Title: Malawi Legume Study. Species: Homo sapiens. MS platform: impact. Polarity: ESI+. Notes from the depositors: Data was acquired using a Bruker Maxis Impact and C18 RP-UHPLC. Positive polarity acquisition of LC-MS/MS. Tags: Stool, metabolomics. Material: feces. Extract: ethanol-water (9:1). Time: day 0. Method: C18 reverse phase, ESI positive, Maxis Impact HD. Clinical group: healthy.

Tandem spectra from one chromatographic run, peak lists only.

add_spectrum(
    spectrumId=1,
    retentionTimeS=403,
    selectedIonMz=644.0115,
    data=[(106.051, 7), (172.936, 5), (173.029, 5), (236.971, 6), (238.045, 10), (258.100, 6), (265.982, 9), (272.102, 6), (288.932, 5), (297.086, 5), (381.276, 6), (429.346, 6), (477.217, 7), (541.204, 5), (558.008, 6), (602.040, 7), (608.364, 8), (619.040, 10), (628.247, 7), (640.982, 9), (642.447, 6), (644.012, 100)]
)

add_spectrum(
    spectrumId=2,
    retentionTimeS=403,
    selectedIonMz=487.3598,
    data=[(116.035, 3), (218.024, 2), (218.105, 3), (220.952, 3), (240.261, 3), (251.964, 3), (260.854, 2), (284.045, 4), (286.071, 3), (313.263, 7), (314.264, 3), (329.201, 2), (337.202, 4), (341.212, 3), (343.298, 3), (430.105, 3), (442.746, 3), (451.193, 9), (459.203, 4), (484.375, 3), (485.341, 3), (487.360, 100)]
)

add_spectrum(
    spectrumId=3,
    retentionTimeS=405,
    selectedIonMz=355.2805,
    data=[(90.056, 4), (97.100, 10), (99.067, 6), (109.101, 4), (111.064, 4), (131.091, 13), (137.137, 5), (138.137, 5), (151.153, 8), (175.142, 9), (203.150, 4), (204.886, 4), (213.149, 6), (263.232, 20), (264.238, 5), (291.196, 6), (311.195, 4), (314.218, 5), (325.129, 4), (337.273, 8), (338.295, 7), (355.278, 100)]
)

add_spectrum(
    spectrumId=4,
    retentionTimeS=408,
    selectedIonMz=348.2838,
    data=[(98.964, 6), (133.102, 7), (151.097, 5), (167.062, 9), (226.954, 6), (230.042, 6), (245.912, 9), (247.921, 8), (265.944, 6), (275.121, 8), (285.170, 11), (303.179, 40), (304.195, 13), (311.947, 7), (321.194, 25), (327.142, 5), (339.178, 4), (341.035, 6), (348.286, 100)]
)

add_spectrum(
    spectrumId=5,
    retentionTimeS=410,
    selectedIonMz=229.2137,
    data=[(75.046, 7), (83.091, 9), (85.104, 9), (87.046, 6), (89.061, 22), (95.083, 14), (97.065, 7), (99.114, 5), (103.080, 10), (107.082, 5), (109.105, 7), (115.076, 6), (117.092, 29), (121.087, 6), (135.113, 8), (139.114, 10), (143.103, 7), (159.134, 6), (186.950, 10), (201.002, 7), (229.215, 100)]
)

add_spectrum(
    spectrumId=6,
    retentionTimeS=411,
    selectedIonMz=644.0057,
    data=[(220.029, 8), (241.016, 13), (242.913, 11), (251.034, 7), (269.937, 8), (287.184, 10), (289.135, 11), (311.139, 8), (317.062, 9), (323.726, 15), (370.340, 8), (399.259, 10), (463.219, 8), (470.784, 8), (471.367, 11), (550.271, 11), (551.280, 7), (606.029, 8), (606.517, 9), (607.956, 8), (633.402, 10), (644.015, 100)]
)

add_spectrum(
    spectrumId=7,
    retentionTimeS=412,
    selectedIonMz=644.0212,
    data=[(102.090, 60), (109.103, 57), (129.055, 70), (144.071, 49), (175.145, 49), (197.076, 66), (248.919, 79), (253.262, 55), (274.090, 79), (286.983, 62), (294.236, 49), (369.358, 49), (399.856, 68), (439.173, 49), (441.319, 100), (463.206, 62), (471.374, 62), (553.297, 49), (582.367, 57), (606.795, 47), (630.481, 47), (639.350, 68)]
)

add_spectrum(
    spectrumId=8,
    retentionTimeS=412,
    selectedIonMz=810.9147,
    data=[(184.072, 100), (184.116, 9), (196.890, 8), (239.244, 10), (298.069, 9), (299.142, 8), (300.722, 9), (339.299, 8), (360.167, 8), (425.100, 8), (443.047, 9), (474.791, 8), (475.217, 9), (552.530, 13), (555.236, 7), (555.814, 9), (634.359, 8), (674.802, 7), (688.943, 7), (719.786, 9), (737.893, 8), (747.479, 7)]
)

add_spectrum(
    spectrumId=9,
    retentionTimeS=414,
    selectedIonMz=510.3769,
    data=[(86.099, 13), (104.109, 20), (142.025, 100), (146.100, 5), (147.115, 12), (175.146, 12), (236.103, 5), (239.069, 5), (247.236, 7), (257.223, 7), (300.907, 6), (337.272, 9), (338.314, 6), (339.294, 7), (352.287, 5), (368.333, 5), (369.349, 36), (370.363, 14), (408.226, 6), (490.039, 6), (507.348, 10), (508.371, 21)]
)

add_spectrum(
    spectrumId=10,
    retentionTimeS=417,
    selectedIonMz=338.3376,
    data=[(84.959, 14), (88.023, 12), (95.090, 9), (97.072, 13), (97.102, 11), (109.102, 13), (114.094, 9), (141.160, 14), (154.941, 14), (233.058, 14), (233.125, 15), (234.229, 11), (265.249, 20), (267.064, 10), (317.015, 9), (322.297, 15), (322.345, 24), (329.198, 26), (331.188, 12), (336.239, 9), (336.813, 9), (338.339, 100)]
)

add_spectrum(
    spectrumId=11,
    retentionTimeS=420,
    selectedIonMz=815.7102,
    data=[(180.951, 5), (184.072, 100), (185.071, 12), (188.980, 4), (192.988, 6), (267.170, 4), (292.290, 6), (293.232, 7), (294.212, 5), (362.274, 7), (366.141, 4), (367.169, 4), (393.018, 4), (429.277, 6), (432.107, 4), (435.739, 4), (472.157, 4), (505.943, 6), (709.373, 5), (803.436, 5), (813.671, 9), (815.710, 25)]
)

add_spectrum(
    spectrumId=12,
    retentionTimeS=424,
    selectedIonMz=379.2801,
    data=[(109.072, 6), (109.100, 6), (117.094, 8), (169.032, 6), (177.112, 7), (184.073, 20), (193.085, 8), (217.040, 8), (235.087, 7), (256.222, 6), (262.242, 6), (262.791, 7), (317.194, 6), (322.276, 6), (329.202, 9), (340.188, 6), (340.226, 7), (357.202, 5), (358.184, 8), (358.209, 8), (377.270, 8), (379.282, 100)]
)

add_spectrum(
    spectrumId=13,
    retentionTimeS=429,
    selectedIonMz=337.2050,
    data=[(128.973, 52), (131.000, 40), (137.029, 62), (157.016, 78), (169.021, 70), (174.988, 78), (181.006, 42), (186.989, 54), (189.006, 44), (197.002, 60), (200.088, 42), (203.018, 100), (205.010, 42), (218.043, 44), (227.033, 42), (240.056, 78), (241.058, 44), (244.055, 54), (268.881, 68), (303.290, 52), (333.145, 42), (335.213, 72)]
)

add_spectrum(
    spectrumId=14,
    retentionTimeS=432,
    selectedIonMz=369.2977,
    data=[(91.051, 8), (103.080, 9), (133.103, 8), (189.157, 10), (201.160, 7), (206.151, 8), (214.195, 7), (215.179, 7), (264.903, 5), (297.948, 6), (297.989, 10), (313.808, 6), (331.254, 7), (335.926, 5), (349.250, 5), (349.293, 6), (354.116, 6), (367.187, 10), (367.242, 8), (367.281, 6), (367.376, 7), (369.296, 100)]
)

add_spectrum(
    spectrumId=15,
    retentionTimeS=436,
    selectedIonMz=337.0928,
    data=[(94.079, 65), (127.115, 65), (129.067, 49), (140.959, 68), (170.894, 62), (183.144, 100), (200.950, 54), (204.059, 46), (208.860, 49), (244.965, 43), (296.140, 76), (300.114, 68), (308.899, 54), (319.188, 57), (319.295, 57), (332.223, 73), (335.207, 43), (335.274, 92)]
)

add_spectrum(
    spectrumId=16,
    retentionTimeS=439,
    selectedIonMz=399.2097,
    data=[(115.965, 8), (116.971, 8), (134.930, 8), (143.007, 9), (151.972, 10), (179.128, 9), (189.008, 13), (212.981, 12), (244.029, 10), (248.967, 13), (277.122, 8), (316.164, 8), (316.882, 8), (327.133, 11), (339.078, 9), (358.208, 8), (363.188, 15), (367.997, 9), (370.157, 8), (376.819, 9), (379.071, 8), (399.209, 100)]
)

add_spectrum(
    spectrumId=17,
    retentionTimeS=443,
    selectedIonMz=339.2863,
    data=[(76.041, 4), (83.086, 4), (85.105, 4), (109.100, 4), (113.956, 6), (129.102, 4), (136.074, 3), (163.147, 4), (165.016, 3), (178.164, 3), (199.099, 3), (248.243, 5), (263.234, 3), (282.097, 4), (296.155, 4), (312.334, 3), (318.713, 3), (336.048, 3), (337.100, 43), (337.255, 4), (337.284, 5), (339.287, 100)]
)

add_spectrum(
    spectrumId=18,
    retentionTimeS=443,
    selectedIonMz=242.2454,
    data=[(85.083, 11), (97.101, 9), (131.084, 11), (132.087, 7), (159.065, 9), (164.970, 8), (182.078, 7), (186.884, 6), (209.155, 6), (226.893, 6), (240.230, 7), (242.246, 100)]
)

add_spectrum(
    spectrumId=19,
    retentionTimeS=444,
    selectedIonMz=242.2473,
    data=[(85.102, 49), (97.104, 82), (125.052, 51), (181.129, 55), (183.070, 45), (183.193, 100), (223.163, 41)]
)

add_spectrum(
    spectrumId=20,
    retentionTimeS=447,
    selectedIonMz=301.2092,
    data=[(81.067, 2), (83.089, 4), (85.102, 5), (95.085, 2), (107.085, 3), (110.095, 3), (135.118, 2), (187.113, 2), (202.201, 2), (216.118, 2), (240.240, 5), (257.223, 2), (257.246, 2), (258.098, 3), (258.158, 2), (258.249, 13), (276.249, 2), (277.274, 2), (282.287, 3), (283.271, 2), (294.265, 2), (301.209, 100)]
)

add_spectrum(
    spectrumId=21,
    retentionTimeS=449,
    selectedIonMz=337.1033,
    data=[(135.004, 3), (207.093, 3), (297.334, 3), (317.292, 5), (320.247, 2), (322.294, 2), (326.913, 3), (331.212, 6), (335.155, 4), (335.229, 6), (335.261, 3), (337.103, 100)]
)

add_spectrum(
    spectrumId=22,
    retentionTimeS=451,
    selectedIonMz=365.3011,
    data=[(121.099, 3), (136.111, 3), (185.890, 2), (187.097, 4), (218.868, 2), (234.890, 2), (249.061, 2), (249.150, 3), (272.245, 2), (307.107, 2), (339.213, 6), (355.222, 2), (357.224, 3), (362.245, 4), (363.169, 2), (363.215, 2), (363.287, 15), (365.306, 100)]
)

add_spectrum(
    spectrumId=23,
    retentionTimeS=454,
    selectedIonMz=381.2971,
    data=[(140.983, 5), (147.013, 3), (153.014, 4), (167.018, 4), (176.983, 5), (181.047, 4), (185.016, 3), (195.069, 4), (199.004, 4), (203.021, 8), (211.904, 5), (269.084, 3), (335.148, 4), (337.168, 8), (338.339, 8), (339.178, 6), (340.159, 5), (341.179, 5), (357.194, 21), (358.195, 8), (359.192, 4), (381.295, 100)]
)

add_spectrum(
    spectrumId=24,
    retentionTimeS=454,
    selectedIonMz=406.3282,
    data=[(109.100, 3), (118.977, 3), (150.061, 4), (156.079, 5), (166.081, 4), (194.118, 4), (215.141, 3), (221.064, 4), (223.046, 4), (239.212, 3), (266.167, 4), (321.205, 6), (337.097, 3), (339.209, 4), (348.180, 4), (357.236, 3), (360.319, 12), (361.288, 3), (361.320, 3), (363.239, 3), (404.296, 3), (406.327, 100)]
)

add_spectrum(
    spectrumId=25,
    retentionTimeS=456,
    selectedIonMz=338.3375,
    data=[(97.102, 59), (104.053, 55), (125.122, 61), (149.138, 75), (163.010, 45), (170.107, 61), (174.988, 45), (176.993, 68), (191.006, 48), (201.019, 41), (204.889, 39), (259.238, 55), (281.201, 50), (283.119, 100), (303.302, 43), (304.301, 43), (321.314, 55)]
)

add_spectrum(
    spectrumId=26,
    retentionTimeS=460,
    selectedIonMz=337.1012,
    data=[(101.058, 4), (134.989, 5), (153.130, 7), (185.139, 6), (197.008, 7), (210.921, 4), (273.882, 4), (284.257, 3), (293.143, 3), (335.174, 4), (337.104, 100)]
)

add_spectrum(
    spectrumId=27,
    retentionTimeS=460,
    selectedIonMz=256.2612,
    data=[(79.058, 5), (84.080, 8), (85.103, 5), (95.019, 9), (103.078, 6), (104.006, 6), (109.103, 5), (187.150, 7), (195.132, 4), (215.093, 7), (215.138, 7), (217.078, 5), (256.261, 100)]
)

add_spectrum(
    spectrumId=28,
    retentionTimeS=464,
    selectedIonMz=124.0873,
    data=[(123.092, 16), (124.086, 100)]
)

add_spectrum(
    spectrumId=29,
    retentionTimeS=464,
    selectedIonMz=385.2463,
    data=[(87.103, 50), (115.965, 38), (118.078, 39), (122.025, 33), (128.957, 28), (143.101, 36), (166.067, 52), (184.887, 92), (198.923, 33), (202.003, 27), (235.144, 30), (257.951, 45), (315.105, 27), (321.311, 30), (338.336, 100), (343.117, 25), (343.229, 27), (351.355, 36), (383.239, 36), (383.310, 72)]
)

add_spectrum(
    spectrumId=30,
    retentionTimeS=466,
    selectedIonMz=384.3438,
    data=[(81.072, 9), (83.087, 7), (118.086, 100), (124.120, 9), (135.116, 14), (144.099, 5), (151.146, 6), (176.973, 9), (232.108, 5), (251.182, 9), (295.886, 6), (301.301, 6), (336.359, 5), (336.386, 5), (338.345, 12), (338.695, 5), (345.214, 6), (369.351, 5), (370.266, 7), (382.335, 5), (382.416, 6), (384.340, 11)]
)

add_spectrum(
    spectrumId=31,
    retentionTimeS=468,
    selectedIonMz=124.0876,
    data=[(83.062, 3), (124.087, 100)]
)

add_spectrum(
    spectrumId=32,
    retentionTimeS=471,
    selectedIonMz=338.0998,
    data=[(81.072, 60), (83.089, 83), (89.066, 100), (95.086, 48), (132.996, 50), (137.059, 43), (140.069, 50), (295.847, 38), (297.132, 40), (317.129, 40), (320.280, 38), (327.916, 48), (333.978, 57), (334.998, 43)]
)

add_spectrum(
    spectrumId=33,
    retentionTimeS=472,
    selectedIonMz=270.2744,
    data=[(117.089, 81), (118.979, 71), (193.969, 81), (228.233, 100), (231.144, 71)]
)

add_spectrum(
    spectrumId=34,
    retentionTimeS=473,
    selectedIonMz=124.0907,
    data=[(115.960, 100)]
)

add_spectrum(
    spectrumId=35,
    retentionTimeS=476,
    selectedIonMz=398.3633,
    data=[(86.099, 73), (87.099, 6), (132.103, 100), (152.982, 8), (247.031, 6), (264.925, 7), (268.964, 5), (296.796, 10), (345.990, 10), (367.000, 9), (367.991, 8), (371.233, 6), (380.339, 7), (396.420, 6)]
)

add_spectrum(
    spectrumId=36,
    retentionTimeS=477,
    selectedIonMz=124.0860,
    data=[(123.092, 13), (124.086, 100), (124.114, 3)]
)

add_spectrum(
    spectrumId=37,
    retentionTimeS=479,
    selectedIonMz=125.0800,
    data=[(84.049, 27), (96.046, 9), (115.967, 17), (116.973, 18), (125.082, 100)]
)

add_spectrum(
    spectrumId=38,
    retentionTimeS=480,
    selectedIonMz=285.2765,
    data=[(85.105, 10), (89.059, 6), (91.057, 4), (95.084, 3), (96.089, 4), (98.107, 9), (101.056, 5), (103.080, 4), (118.093, 3), (127.151, 3), (131.107, 6), (145.121, 8), (153.123, 4), (162.905, 3), (167.141, 4), (186.073, 3), (187.164, 6), (201.161, 4), (233.890, 4), (261.239, 3), (267.269, 3), (285.276, 100)]
)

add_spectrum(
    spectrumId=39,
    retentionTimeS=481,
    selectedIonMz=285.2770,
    data=[(81.069, 7), (83.050, 14), (85.104, 20), (87.042, 7), (89.052, 6), (93.067, 6), (103.077, 27), (111.079, 6), (112.117, 9), (113.102, 6), (115.073, 6), (117.090, 17), (121.096, 7), (132.104, 8), (162.076, 8), (185.157, 7), (191.133, 8), (205.114, 6), (229.218, 10), (241.218, 8), (247.237, 12), (285.274, 100)]
)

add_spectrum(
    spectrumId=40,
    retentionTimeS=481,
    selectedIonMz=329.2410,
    data=[(77.009, 6), (85.102, 9), (89.061, 7), (99.119, 6), (111.115, 5), (114.141, 5), (121.965, 4), (122.096, 5), (124.118, 8), (175.142, 5), (207.118, 5), (235.083, 4), (251.885, 7), (265.253, 4), (268.272, 6), (286.284, 11), (287.286, 5), (299.227, 4), (312.132, 5), (327.129, 5), (327.209, 4), (329.244, 100)]
)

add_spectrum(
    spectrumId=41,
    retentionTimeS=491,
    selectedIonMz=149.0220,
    data=[(111.029, 4), (122.045, 5), (149.022, 100)]
)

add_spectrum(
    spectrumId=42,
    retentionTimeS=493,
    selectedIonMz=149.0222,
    data=[(121.021, 10), (149.022, 100)]
)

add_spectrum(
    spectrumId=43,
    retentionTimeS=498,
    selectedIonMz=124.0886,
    data=[(84.040, 2), (92.948, 1), (95.086, 2), (107.061, 2), (124.087, 100)]
)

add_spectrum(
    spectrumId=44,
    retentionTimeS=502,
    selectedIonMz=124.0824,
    data=[(82.066, 100), (83.061, 72)]
)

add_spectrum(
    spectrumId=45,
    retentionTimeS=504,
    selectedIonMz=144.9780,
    data=[(85.035, 5), (117.973, 5), (121.940, 12), (121.966, 100), (122.973, 6), (123.970, 7), (131.959, 8), (144.981, 40)]
)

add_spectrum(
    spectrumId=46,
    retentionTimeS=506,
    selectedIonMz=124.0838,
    data=[(78.046, 2), (83.063, 2), (84.045, 2), (115.961, 1), (124.086, 100)]
)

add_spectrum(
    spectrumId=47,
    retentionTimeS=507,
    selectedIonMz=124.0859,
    data=[(84.049, 1), (115.963, 2), (116.972, 1), (124.087, 100)]
)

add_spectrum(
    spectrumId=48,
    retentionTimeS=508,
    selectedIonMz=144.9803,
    data=[(121.965, 100), (122.964, 4), (123.963, 9), (131.963, 14), (144.981, 36)]
)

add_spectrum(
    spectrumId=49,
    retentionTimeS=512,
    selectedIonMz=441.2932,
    data=[(90.980, 5), (115.962, 4), (166.121, 5), (182.897, 8), (184.867, 5), (208.211, 6), (218.907, 8), (236.051, 8), (242.842, 4), (260.970, 8), (295.286, 5), (299.251, 6), (347.782, 5), (403.726, 6), (419.007, 5), (437.811, 5), (438.498, 5), (439.234, 5), (439.284, 5), (439.317, 7), (439.775, 5), (441.295, 100)]
)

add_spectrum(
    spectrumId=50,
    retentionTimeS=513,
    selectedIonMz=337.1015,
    data=[(97.070, 6), (97.102, 5), (107.084, 5), (123.038, 4), (200.952, 3), (203.050, 4), (207.102, 5), (223.153, 7), (248.139, 3), (305.781, 4), (335.213, 6), (337.102, 100)]
)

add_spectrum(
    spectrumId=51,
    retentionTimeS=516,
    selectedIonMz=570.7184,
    data=[(145.962, 9), (198.136, 9), (227.958, 8), (266.275, 18), (267.218, 10), (282.266, 8), (286.250, 11), (300.273, 10), (311.292, 9), (313.313, 9), (346.787, 11), (421.125, 11), (424.346, 10), (439.853, 9), (502.971, 10), (509.738, 9), (522.812, 8), (552.533, 14), (567.365, 11), (568.575, 14), (569.049, 8), (570.720, 100)]
)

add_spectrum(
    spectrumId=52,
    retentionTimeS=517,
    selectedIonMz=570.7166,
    data=[(82.949, 8), (136.827, 12), (146.953, 8), (184.888, 7), (188.054, 8), (200.907, 8), (264.264, 7), (277.822, 8), (311.298, 8), (332.831, 7), (346.785, 7), (402.658, 8), (427.315, 7), (444.369, 8), (448.716, 9), (453.281, 8), (532.358, 16), (537.965, 10), (567.286, 8), (567.505, 7), (568.568, 9), (570.719, 100)]
)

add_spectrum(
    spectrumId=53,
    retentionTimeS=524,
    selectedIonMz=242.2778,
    data=[(85.102, 100), (113.131, 48), (126.094, 65), (132.968, 37), (167.988, 30), (227.094, 35)]
)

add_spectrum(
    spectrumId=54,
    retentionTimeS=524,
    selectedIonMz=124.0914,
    data=[(83.067, 100), (84.049, 57), (116.973, 99)]
)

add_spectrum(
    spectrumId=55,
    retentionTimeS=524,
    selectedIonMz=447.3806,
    data=[(80.948, 7), (110.038, 7), (128.953, 5), (133.086, 4), (200.961, 7), (216.900, 3), (226.948, 3), (242.837, 5), (259.163, 5), (309.026, 3), (369.300, 5), (377.211, 3), (399.232, 3), (403.370, 4), (442.928, 5), (445.155, 6), (445.252, 7), (445.317, 4), (445.367, 6), (447.377, 100)]
)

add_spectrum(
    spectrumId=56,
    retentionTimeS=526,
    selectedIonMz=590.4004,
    data=[(142.937, 8), (180.095, 10), (198.220, 6), (200.117, 6), (286.142, 7), (287.200, 7), (303.171, 16), (310.308, 7), (342.769, 7), (343.162, 11), (344.169, 8), (384.713, 6), (464.229, 6), (521.124, 6), (548.385, 8), (570.270, 9), (587.493, 15), (587.549, 100), (588.491, 9), (588.551, 45), (588.869, 7), (590.397, 66)]
)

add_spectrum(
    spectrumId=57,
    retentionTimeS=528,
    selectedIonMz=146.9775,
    data=[(118.968, 5), (121.967, 11), (123.963, 100), (146.980, 27)]
)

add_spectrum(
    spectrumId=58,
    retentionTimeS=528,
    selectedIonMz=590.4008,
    data=[(216.926, 4), (252.875, 5), (273.158, 4), (301.156, 4), (304.176, 5), (343.165, 5), (409.267, 5), (506.526, 5), (576.596, 5), (587.546, 100), (588.450, 6), (588.549, 64), (590.399, 83)]
)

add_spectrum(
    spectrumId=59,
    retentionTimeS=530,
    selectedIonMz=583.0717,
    data=[(109.944, 36), (167.143, 39), (184.097, 42), (184.878, 33), (204.157, 53), (244.162, 42), (248.854, 57), (273.196, 63), (284.296, 34), (284.809, 37), (299.134, 100), (300.958, 42), (313.695, 38), (314.160, 37), (320.875, 33), (358.305, 42), (496.028, 37), (514.920, 43), (535.521, 83), (546.573, 38), (563.922, 36), (580.321, 38)]
)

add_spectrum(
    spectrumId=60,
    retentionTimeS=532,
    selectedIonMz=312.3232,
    data=[(83.093, 8), (84.086, 7), (107.967, 5), (152.002, 4), (172.981, 3), (182.888, 5), (184.895, 5), (202.096, 5), (247.099, 4), (257.221, 4), (259.852, 3), (269.125, 4), (270.977, 4), (294.302, 4), (310.139, 6), (312.322, 100)]
)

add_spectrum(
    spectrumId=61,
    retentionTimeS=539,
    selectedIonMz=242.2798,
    data=[(85.101, 10), (107.969, 6), (136.090, 7), (145.075, 6), (172.111, 5), (184.886, 19), (192.873, 4), (199.045, 7), (200.091, 5), (201.109, 4), (223.127, 7), (223.164, 7), (227.082, 6), (242.281, 100)]
)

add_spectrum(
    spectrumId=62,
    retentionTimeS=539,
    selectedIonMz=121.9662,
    data=[(83.058, 9), (121.965, 100)]
)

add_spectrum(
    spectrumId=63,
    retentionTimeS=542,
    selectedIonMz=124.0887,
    data=[(83.061, 1), (116.969, 1), (124.086, 100)]
)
